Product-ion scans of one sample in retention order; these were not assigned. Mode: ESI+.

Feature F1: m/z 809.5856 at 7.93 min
{"peak_list": [[133.0928, 5], [337.1179, 8], [365.1487, 5], [369.3133, 5], [383.3272, 5], [806.5765, 8], [807.5321, 6], [807.5742, 7], [809.5859, 999]]}

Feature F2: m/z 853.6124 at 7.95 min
{"peak_list": [[89.0636, 6], [133.0907, 8], [427.3526, 7], [850.5991, 6], [851.5383, 6], [851.5913, 6], [853.6138, 999]]}

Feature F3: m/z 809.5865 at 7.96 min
{"peak_list": [[337.1150, 6], [809.5862, 999]]}

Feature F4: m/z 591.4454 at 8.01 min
{"peak_list": [[411.3762, 560], [412.3797, 182], [589.4475, 999]]}

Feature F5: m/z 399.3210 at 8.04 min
{"peak_list": [[163.0853, 31], [197.0203, 19], [311.3021, 32], [317.2141, 20], [337.1122, 22], [397.3039, 108], [399.3217, 999]]}

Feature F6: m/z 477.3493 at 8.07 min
{"peak_list": [[133.0913, 10], [133.1055, 12], [135.1235, 9], [147.1237, 10], [163.0823, 10], [249.1566, 9], [251.0563, 76], [252.0548, 13], [307.1197, 82], [363.1856, 58], [364.1924, 9], [383.3223, 9], [417.3089, 11], [419.2504, 17], [474.3441, 15], [475.3486, 57], [477.3499, 999]]}

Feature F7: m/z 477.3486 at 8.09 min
{"peak_list": [[89.0636, 12], [133.0916, 11], [149.1407, 9], [251.0567, 71], [252.0589, 10], [307.1199, 79], [308.1195, 12], [329.2495, 17], [363.1855, 99], [364.1883, 17], [383.3329, 9], [395.3221, 9], [417.3038, 10], [443.3695, 12], [474.3327, 32], [475.3383, 48], [477.3499, 999]]}

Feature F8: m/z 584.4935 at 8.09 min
{"peak_list": [[85.1069, 86], [89.0639, 632], [117.0959, 173], [125.1362, 86], [133.0905, 999], [134.0951, 200], [177.1184, 537], [197.2359, 110], [239.1581, 113], [241.2621, 92], [267.1628, 95], [285.2919, 117], [371.2383, 155], [519.2733, 95], [523.2784, 426], [524.2740, 140], [567.4610, 261], [568.4678, 154], [581.3934, 221], [582.3491, 125], [582.3962, 233], [584.4911, 155]]}

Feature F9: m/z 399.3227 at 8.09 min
{"peak_list": [[337.1119, 28], [383.3479, 19], [397.3039, 181], [399.3219, 999]]}

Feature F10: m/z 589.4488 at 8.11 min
{"peak_list": [[89.0630, 5], [337.1159, 96], [338.1194, 18], [411.3691, 9], [519.2755, 7], [523.2762, 7], [529.2886, 6], [555.3762, 5], [555.8823, 7], [586.3997, 8], [587.4182, 29], [589.4481, 999]]}

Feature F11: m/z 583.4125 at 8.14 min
{"peak_list": [[117.0947, 10], [133.0930, 6], [175.1405, 6], [317.1826, 6], [325.2086, 8], [325.2896, 7], [326.2874, 11], [389.2596, 9], [447.3139, 7], [505.3444, 8], [519.2789, 10], [523.2779, 30], [524.2430, 6], [524.2860, 16], [558.0316, 7], [577.3502, 8], [580.4103, 14], [580.9025, 11], [581.3077, 6], [581.4109, 24], [581.4681, 6], [583.4121, 999]]}

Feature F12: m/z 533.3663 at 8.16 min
{"peak_list": [[133.0904, 17], [233.1260, 36], [277.2246, 268], [278.2261, 70], [279.2326, 16], [307.1199, 36], [321.2491, 17], [325.2092, 20], [333.1993, 20], [335.2339, 15], [363.1880, 73], [364.1929, 19], [419.2430, 36], [471.3655, 15], [491.3344, 19], [493.3403, 59], [497.2959, 15], [530.2960, 124], [530.3903, 229], [531.2973, 62], [531.4016, 287], [533.3666, 999]]}

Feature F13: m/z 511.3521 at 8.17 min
{"peak_list": [[89.0632, 31], [109.1060, 12], [119.0896, 16], [121.1040, 12], [133.0907, 26], [177.1205, 12], [261.1205, 53], [428.3580, 75], [449.3189, 12], [467.3322, 15], [469.3099, 13], [491.3354, 14], [493.3486, 57], [494.3455, 29], [495.3522, 12], [508.3443, 24], [508.5623, 13], [508.8444, 20], [509.3076, 31], [509.3487, 50], [509.5625, 13], [511.3522, 999]]}

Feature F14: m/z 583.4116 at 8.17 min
{"peak_list": [[175.1398, 6], [180.9917, 7], [235.0120, 7], [236.0100, 7], [246.0015, 7], [263.0050, 15], [264.0144, 6], [325.2119, 11], [325.2801, 12], [447.3029, 8], [519.3164, 7], [523.2789, 27], [524.2852, 8], [533.8638, 6], [535.3128, 7], [537.3231, 8], [580.3882, 20], [580.9049, 9], [581.3203, 13], [581.4027, 18], [581.5517, 6], [583.4108, 999]]}

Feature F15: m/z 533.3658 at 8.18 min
{"peak_list": [[89.0645, 16], [133.0919, 33], [177.1210, 23], [233.1249, 27], [235.1396, 12], [277.2260, 109], [278.2271, 23], [307.1208, 23], [321.2552, 12], [325.2034, 12], [333.2051, 24], [335.2275, 14], [363.1808, 30], [419.2488, 20], [463.3318, 17], [493.3484, 22], [530.3022, 79], [530.3896, 158], [530.8587, 18], [531.2957, 49], [531.3974, 170], [533.3658, 999]]}

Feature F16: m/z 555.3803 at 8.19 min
{"peak_list": [[133.0894, 35], [166.0984, 25], [283.2711, 18], [311.3047, 17], [471.3765, 22], [472.3842, 140], [473.3837, 29], [485.2637, 37], [493.2815, 16], [493.3458, 14], [511.3618, 15], [552.3389, 22], [552.3759, 24], [552.8759, 32], [553.2749, 98], [553.3878, 79], [553.8754, 21], [555.3813, 999]]}

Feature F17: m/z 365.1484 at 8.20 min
{"peak_list": [[90.9809, 74], [105.0369, 58], [243.1089, 47], [363.2333, 48], [363.3901, 74], [365.1476, 999]]}

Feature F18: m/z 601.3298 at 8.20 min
{"peak_list": [[177.0368, 20], [179.0747, 118], [241.0311, 14], [259.0431, 139], [260.0460, 17], [315.1076, 385], [316.1102, 52], [369.1189, 15], [443.1953, 40], [445.2122, 18], [471.1899, 106], [472.1965, 28], [499.2607, 100], [500.2615, 35], [501.2730, 40], [502.2787, 16], [527.2554, 160], [528.2582, 48], [545.2659, 158], [546.2709, 53], [599.4307, 52], [601.3300, 999]]}

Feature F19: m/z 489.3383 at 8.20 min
{"peak_list": [[89.0630, 26], [133.0910, 24], [177.1185, 21], [411.3405, 37], [419.1883, 28], [427.1153, 20], [471.3552, 49], [475.3314, 36], [481.2867, 19], [486.2677, 61], [486.3640, 198], [486.8334, 37], [487.2855, 50], [487.3725, 319], [489.3388, 999]]}

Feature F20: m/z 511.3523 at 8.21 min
{"peak_list": [[89.0635, 13], [133.0891, 18], [161.1391, 10], [177.1199, 16], [261.1171, 12], [333.1996, 9], [377.2289, 14], [428.3564, 44], [429.3649, 12], [435.2199, 11], [468.3602, 12], [491.3294, 9], [493.3378, 26], [494.3528, 11], [508.3553, 10], [508.5631, 13], [509.2979, 24], [509.3549, 64], [511.3526, 999]]}

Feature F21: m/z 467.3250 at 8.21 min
{"peak_list": [[144.0832, 29], [337.1180, 24], [365.2055, 22], [368.3647, 24], [384.3257, 23], [464.3347, 392], [464.4027, 22], [464.8163, 65], [465.3439, 212], [467.3245, 999]]}

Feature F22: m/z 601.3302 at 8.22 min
{"peak_list": [[177.0354, 42], [179.0747, 123], [215.0519, 15], [241.0314, 15], [259.0439, 181], [260.0467, 17], [315.1078, 416], [316.1117, 52], [427.2007, 17], [443.1954, 37], [445.2101, 21], [471.1910, 95], [472.1948, 25], [499.2599, 111], [500.2619, 29], [501.2742, 52], [527.2559, 152], [528.2594, 44], [545.2655, 165], [546.2715, 51], [599.4313, 20], [601.3304, 999]]}

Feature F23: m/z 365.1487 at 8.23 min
{"peak_list": [[105.0392, 52], [243.1076, 64], [365.1487, 999]]}

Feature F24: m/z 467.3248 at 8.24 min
{"peak_list": [[89.0630, 35], [133.0913, 37], [175.1533, 28], [367.2185, 41], [411.2101, 24], [423.3363, 24], [464.3379, 231], [465.3323, 106], [467.3237, 999]]}

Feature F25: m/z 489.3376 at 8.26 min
{"peak_list": [[363.1812, 31], [486.2643, 29], [486.3636, 211], [487.2719, 41], [487.3693, 488], [489.3381, 999]]}

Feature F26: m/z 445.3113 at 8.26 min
{"peak_list": [[95.0878, 45], [139.0056, 44], [145.1040, 45], [157.0195, 43], [173.1331, 47], [285.1908, 37], [389.1828, 48], [424.3382, 63], [442.3334, 214], [442.8026, 68], [443.3460, 999], [445.3086, 370]]}

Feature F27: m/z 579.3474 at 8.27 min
{"peak_list": [[153.0010, 92], [162.9848, 85], [180.9972, 567], [199.0074, 89], [216.9977, 82], [219.0135, 110], [235.0087, 403], [237.0617, 62], [244.9935, 189], [263.0042, 999], [264.0079, 84], [281.0158, 47], [291.0731, 34], [319.0688, 158], [375.1320, 54], [393.1419, 36], [449.2065, 78], [576.4080, 32], [577.4077, 46]]}

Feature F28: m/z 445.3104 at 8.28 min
{"peak_list": [[107.0889, 40], [109.1058, 57], [147.1177, 35], [159.1222, 41], [163.1552, 35], [173.1022, 47], [175.1195, 46], [191.1120, 46], [233.0825, 32], [233.1683, 31], [259.0522, 32], [287.2130, 92], [329.2600, 34], [389.1852, 47], [409.3578, 45], [427.3716, 99], [442.3039, 122], [442.3360, 159], [442.8015, 50], [443.3452, 999], [445.3113, 475]]}

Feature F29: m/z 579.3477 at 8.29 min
{"peak_list": [[162.9872, 78], [180.9963, 426], [199.0041, 84], [216.9979, 130], [219.0131, 82], [235.0077, 322], [236.0112, 41], [237.0601, 56], [244.9931, 163], [263.0043, 999], [264.0094, 49], [291.0679, 54], [319.0696, 83], [338.1198, 41], [375.1349, 73], [449.2086, 47], [533.3647, 76], [575.8895, 52], [576.3995, 68], [576.4362, 58], [576.8998, 50], [577.4166, 88]]}

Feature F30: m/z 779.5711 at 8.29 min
{"peak_list": [[184.0805, 18], [337.1160, 17], [776.5583, 7], [777.5350, 9], [777.5668, 10], [779.5714, 999]]}

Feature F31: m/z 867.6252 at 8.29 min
{"peak_list": [[292.3102, 8], [534.3400, 13], [863.6203, 8], [864.6180, 19], [865.6295, 13], [867.6260, 999]]}

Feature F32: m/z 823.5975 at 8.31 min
{"peak_list": [[133.0916, 6], [566.5718, 10], [819.6026, 6], [820.6044, 8], [821.5508, 8], [823.5988, 999]]}

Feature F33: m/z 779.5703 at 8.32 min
{"peak_list": [[177.1207, 5], [184.0812, 18], [337.1181, 8], [776.5377, 6], [777.5466, 11], [779.5714, 999]]}

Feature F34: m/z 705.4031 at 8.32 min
{"peak_list": [[89.0625, 7], [133.0921, 12], [166.0975, 8], [184.0777, 33], [308.3042, 25], [337.1169, 18], [365.1484, 80], [366.1490, 17], [395.2547, 10], [523.4862, 12], [528.4791, 14], [585.4498, 21], [605.4799, 9], [647.4494, 8], [672.3931, 7], [701.5182, 19], [701.9598, 7], [702.5047, 99], [702.9638, 21], [703.5080, 93], [705.4022, 999]]}

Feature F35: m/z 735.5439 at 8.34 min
{"peak_list": [[433.2453, 5], [551.5166, 8], [732.5342, 8], [733.5229, 11], [735.5441, 999]]}

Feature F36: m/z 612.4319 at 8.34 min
{"peak_list": [[117.0965, 9], [195.0689, 6], [259.0403, 7], [269.1464, 10], [275.0394, 6], [315.1058, 12], [317.1823, 13], [337.1147, 6], [487.3360, 7], [507.3229, 6], [531.3724, 15], [532.3795, 6], [561.2633, 12], [563.3959, 6], [609.3705, 14], [609.4268, 36], [609.9241, 35], [610.3560, 12], [610.4378, 21], [610.8520, 9], [610.9258, 9], [612.4332, 999]]}

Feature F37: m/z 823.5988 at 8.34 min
{"peak_list": [[177.1184, 15], [365.1509, 36], [464.2935, 13], [481.2806, 14], [507.2964, 17], [566.5645, 20], [617.3535, 13], [819.6024, 41], [820.2417, 16], [820.6022, 77], [821.5845, 62], [823.5994, 999]]}

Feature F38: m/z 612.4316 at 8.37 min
{"peak_list": [[179.0750, 23], [180.9961, 12], [209.0671, 14], [259.0454, 11], [269.1461, 20], [275.0434, 10], [283.2730, 10], [315.1093, 24], [317.1822, 13], [331.0987, 7], [331.2227, 9], [389.1855, 11], [389.2607, 9], [505.3614, 8], [561.2614, 15], [608.9279, 8], [609.3540, 18], [609.4278, 53], [609.9270, 15], [610.3652, 13], [610.4392, 21], [612.4333, 999]]}

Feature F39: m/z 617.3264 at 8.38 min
{"peak_list": [[179.0744, 434], [259.0434, 374], [269.1467, 754], [275.0372, 156], [315.1071, 999], [317.1821, 203], [331.1043, 176], [333.1184, 141], [389.1827, 497], [393.9835, 148], [476.0103, 227], [478.0067, 165], [487.1877, 161], [540.0215, 739], [543.2475, 239], [558.0330, 289], [561.2617, 370], [562.2625, 143], [613.4417, 134], [613.9431, 558], [614.4448, 688], [615.4520, 759]]}

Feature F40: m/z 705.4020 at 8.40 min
{"peak_list": [[89.0656, 6], [115.0796, 7], [166.0946, 5], [184.0791, 22], [210.1270, 7], [215.1495, 6], [277.1471, 5], [308.3039, 9], [337.1149, 11], [365.1450, 39], [366.1522, 14], [505.3091, 8], [506.3140, 9], [585.4669, 9], [701.5018, 13], [702.4994, 31], [702.9969, 5], [703.3994, 7], [703.5090, 53], [703.7403, 6], [705.4033, 999]]}

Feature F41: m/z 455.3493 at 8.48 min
{"peak_list": [[193.1271, 27], [299.2139, 44], [308.3010, 25], [435.3473, 27], [437.3543, 120], [438.3637, 38], [439.3628, 25], [452.3348, 67], [452.5284, 112], [453.3473, 63], [453.5435, 28], [455.3490, 999]]}

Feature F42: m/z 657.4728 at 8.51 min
{"peak_list": [[144.0802, 11], [177.1190, 9], [337.1123, 10], [642.9721, 10], [653.9442, 9], [654.4556, 22], [654.7665, 9], [654.9180, 11], [655.0907, 6], [655.1358, 12], [655.1989, 10], [655.3471, 9], [655.4600, 39], [655.7162, 16], [655.9537, 19], [657.4733, 999]]}

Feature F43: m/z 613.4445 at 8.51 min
{"peak_list": [[133.0906, 10], [166.0957, 10], [203.0234, 8], [267.1657, 11], [317.1825, 29], [525.3611, 8], [545.3594, 8], [561.3705, 9], [609.9282, 16], [610.4285, 29], [610.5175, 11], [611.3486, 20], [611.4246, 189], [611.9302, 118], [613.4463, 999]]}

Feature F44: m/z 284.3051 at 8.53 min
{"peak_list": [[88.0786, 52], [102.0955, 103], [265.1543, 41], [284.3044, 999]]}

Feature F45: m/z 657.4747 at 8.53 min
{"peak_list": [[133.0872, 22], [233.0890, 16], [255.1709, 14], [338.1172, 14], [339.1225, 17], [367.2328, 15], [653.9659, 31], [654.4540, 56], [654.9044, 19], [654.9691, 42], [655.3758, 40], [655.4500, 91], [655.8395, 18], [655.9565, 16], [657.4744, 999]]}

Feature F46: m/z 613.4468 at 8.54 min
{"peak_list": [[317.1825, 32], [328.2372, 8], [331.1789, 9], [561.3794, 15], [609.9344, 9], [610.3562, 7], [610.4260, 21], [611.3011, 11], [611.4276, 117], [611.8030, 10], [611.9269, 77], [613.4462, 999]]}

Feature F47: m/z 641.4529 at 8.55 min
{"peak_list": [[89.0657, 12], [115.0838, 6], [117.0969, 8], [175.1368, 10], [211.0996, 6], [305.1677, 27], [325.2098, 51], [326.2121, 12], [337.1177, 40], [338.1148, 9], [481.2988, 7], [529.3845, 6], [559.4389, 14], [621.4385, 7], [638.4330, 36], [638.9326, 13], [639.3420, 7], [639.4431, 38], [639.7687, 6], [639.8985, 7], [639.9473, 11], [641.4541, 999]]}

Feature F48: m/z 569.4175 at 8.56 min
{"peak_list": [[158.9700, 12], [226.9595, 19], [322.8680, 12], [390.8694, 16], [566.3851, 11], [566.4341, 11], [567.3264, 23], [567.3869, 38], [567.4396, 28], [569.4198, 999]]}

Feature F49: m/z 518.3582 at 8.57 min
{"peak_list": [[209.0880, 81], [309.2899, 100], [317.1861, 53], [475.3310, 105], [515.2697, 52], [515.3954, 354], [516.3635, 999], [518.3587, 338]]}

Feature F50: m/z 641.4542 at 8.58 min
{"peak_list": [[117.0964, 11], [175.1395, 7], [303.1506, 9], [305.1679, 15], [325.2104, 29], [326.2076, 7], [337.1125, 13], [389.2643, 5], [447.3049, 6], [563.4011, 5], [638.4340, 14], [638.5015, 5], [638.9531, 8], [639.4417, 18], [639.9230, 7], [641.4554, 999]]}

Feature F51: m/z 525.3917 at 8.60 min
{"peak_list": [[211.1004, 88], [267.1306, 59], [313.2842, 34], [522.3637, 79], [523.3768, 999], [525.3926, 842]]}

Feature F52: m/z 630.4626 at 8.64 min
{"peak_list": [[175.1396, 121], [245.0713, 243], [331.2301, 109], [335.2287, 109], [389.2589, 147], [447.3063, 293], [485.3565, 154], [505.3521, 356], [506.3484, 128], [545.3609, 149], [563.4007, 125], [593.3989, 108], [621.4281, 153], [622.4401, 139], [626.9301, 259], [627.4586, 999], [627.9297, 268], [628.4130, 222], [628.4557, 337], [628.4998, 203], [628.9200, 126]]}

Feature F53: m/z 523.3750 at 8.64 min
{"peak_list": [[322.8757, 54], [483.3538, 54], [521.3400, 205], [521.4031, 129], [521.4912, 73], [523.3737, 999]]}

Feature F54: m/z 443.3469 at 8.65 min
{"peak_list": [[95.0907, 52], [109.1079, 38], [145.1053, 55], [161.1024, 38], [259.0404, 56], [423.3376, 41], [440.3593, 34], [441.2473, 46], [441.3603, 382], [443.3476, 999]]}

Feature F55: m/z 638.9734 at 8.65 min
{"peak_list": [[133.0962, 244], [233.1843, 157], [303.1482, 153], [305.1678, 463], [325.2068, 844], [331.2169, 147], [337.1150, 999], [338.1158, 232], [505.3494, 368], [571.4165, 225], [573.3999, 172], [628.0466, 149], [635.3564, 159], [635.4349, 575], [635.5152, 228], [636.4381, 331], [636.4734, 385], [637.2622, 168], [637.4229, 821], [637.4608, 794]]}

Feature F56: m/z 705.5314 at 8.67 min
{"peak_list": [[144.0847, 7], [184.0791, 20], [308.3097, 13], [337.1151, 9], [365.1466, 84], [366.1484, 16], [409.2827, 6], [496.3550, 7], [523.4896, 13], [524.4994, 6], [644.0324, 8], [680.4668, 6], [702.4259, 9], [702.4866, 19], [702.5413, 19], [702.8858, 6], [702.9813, 7], [703.2406, 15], [703.5051, 52], [703.7642, 9], [703.9778, 11], [705.5333, 999]]}

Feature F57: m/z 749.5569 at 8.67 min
{"peak_list": [[117.0920, 8], [133.0892, 6], [184.0846, 12], [337.1142, 12], [359.2262, 6], [365.1490, 12], [496.3438, 6], [513.3521, 6], [563.5219, 13], [725.5184, 12], [725.8575, 11], [726.1841, 9], [745.5739, 6], [746.4977, 22], [746.5723, 28], [747.0179, 17], [747.2715, 20], [747.5290, 59], [747.6514, 6], [747.7719, 16], [748.0197, 18], [749.5598, 999]]}

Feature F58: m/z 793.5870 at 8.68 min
{"peak_list": [[133.0909, 17], [184.0808, 23], [337.1156, 59], [338.1215, 23], [365.1478, 19], [449.3259, 8], [465.3427, 14], [773.0449, 8], [773.5295, 9], [778.1375, 9], [789.5882, 32], [790.5342, 46], [790.5853, 52], [790.7881, 8], [791.0361, 10], [791.3100, 10], [791.4016, 9], [791.5499, 62], [791.6031, 61], [791.6581, 125], [792.0219, 11], [793.5863, 999]]}

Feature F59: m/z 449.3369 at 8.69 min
{"peak_list": [[447.2502, 41], [447.3074, 182], [449.3367, 999]]}

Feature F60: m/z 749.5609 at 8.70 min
{"peak_list": [[109.1015, 6], [184.0826, 6], [337.1165, 7], [365.1493, 8], [393.2237, 6], [433.2908, 6], [467.3213, 8], [563.5154, 6], [725.5153, 16], [725.8500, 15], [736.5068, 6], [745.5515, 7], [746.4870, 11], [746.5642, 42], [746.6543, 6], [746.7869, 6], [747.0385, 17], [747.2766, 30], [747.5297, 53], [747.7666, 16], [748.0260, 12], [749.5601, 999]]}

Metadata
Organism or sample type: Homo sapiens
MS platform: impact
Extract: methanol-water (1:1)
Material: feces
Method: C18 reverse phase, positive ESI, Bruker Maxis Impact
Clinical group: type 1 diabetes
Study: SEED Grants - - Fecal
Keywords: GNPS, SEED Grants, Metabolomics, Fecal
Accession: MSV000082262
